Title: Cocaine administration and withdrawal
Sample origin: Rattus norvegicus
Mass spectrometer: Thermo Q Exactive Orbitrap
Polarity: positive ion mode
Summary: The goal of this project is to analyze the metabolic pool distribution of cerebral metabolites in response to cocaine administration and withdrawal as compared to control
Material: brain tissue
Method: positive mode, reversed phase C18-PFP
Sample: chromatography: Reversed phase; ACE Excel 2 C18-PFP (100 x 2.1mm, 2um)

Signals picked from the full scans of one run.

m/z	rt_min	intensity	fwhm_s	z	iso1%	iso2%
257.1	1.83	6.7e4	2	-	-	-
385.0	1.83	7.1e4	2	1	20	-
185.2	1.83	6.3e4	19	-	-	-
214.1	1.83	2.6e4	2	-	-	-
161.2	1.84	3.8e4	7	-	-	-
264.2	1.84	3.6e4	2	-	-	-
218.2	1.85	4.6e4	2	-	-	-
231.2	1.85	3.3e4	3	-	-	-
324.2	1.85	2.7e4	3	-	-	-
532.7	1.85	6.4e4	1	1	46	-
82.9	1.85	3.7e4	4	-	-	-
287.0	1.85	3.3e4	3	-	-	-
403.9	1.85	2.8e4	1	-	-	-
303.1	1.85	2.5e4	2	-	-	-
234.0	1.86	9.0e4	2	-	-	-
128.3	1.86	6.3e4	2	-	-	-
341.8	1.86	5.3e4	2	-	-	-
95.2	1.86	4.2e4	3	-	-	-
317.9	1.86	2.8e4	2	-	-	-
172.3	1.87	1.0e5	2	-	-	-
151.2	1.87	9.9e4	2	-	-	-
144.2	1.87	5.4e4	2	-	-	-
345.2	1.87	4.8e4	1	-	-	-
233.3	1.87	3.4e4	3	-	-	-
485.5	1.87	3.2e4	2	1	48	-
400.1	1.87	2.6e4	2	-	-	-
389.9	1.87	2.2e4	3	-	-	-
308.1	1.87	2.2e4	4	-	-	-
302.2	1.87	5.4e4	2	-	-	-
194.7	1.87	4.5e4	2	-	-	-
259.0	1.87	3.5e4	3	-	-	-
264.1	1.88	6.3e4	2	-	-	-
338.2	1.88	4.1e4	2	-	-	-
441.1	1.88	2.2e4	3	-	-	-
120.2	1.89	9.8e4	2	-	-	-
225.9	1.89	8.2e4	2	-	-	-
100.2	1.89	4.4e4	3	-	-	-
415.7	1.89	4.4e4	2	-	-	-
265.0	1.89	4.4e4	2	-	-	-
333.9	1.89	3.1e4	3	-	-	-
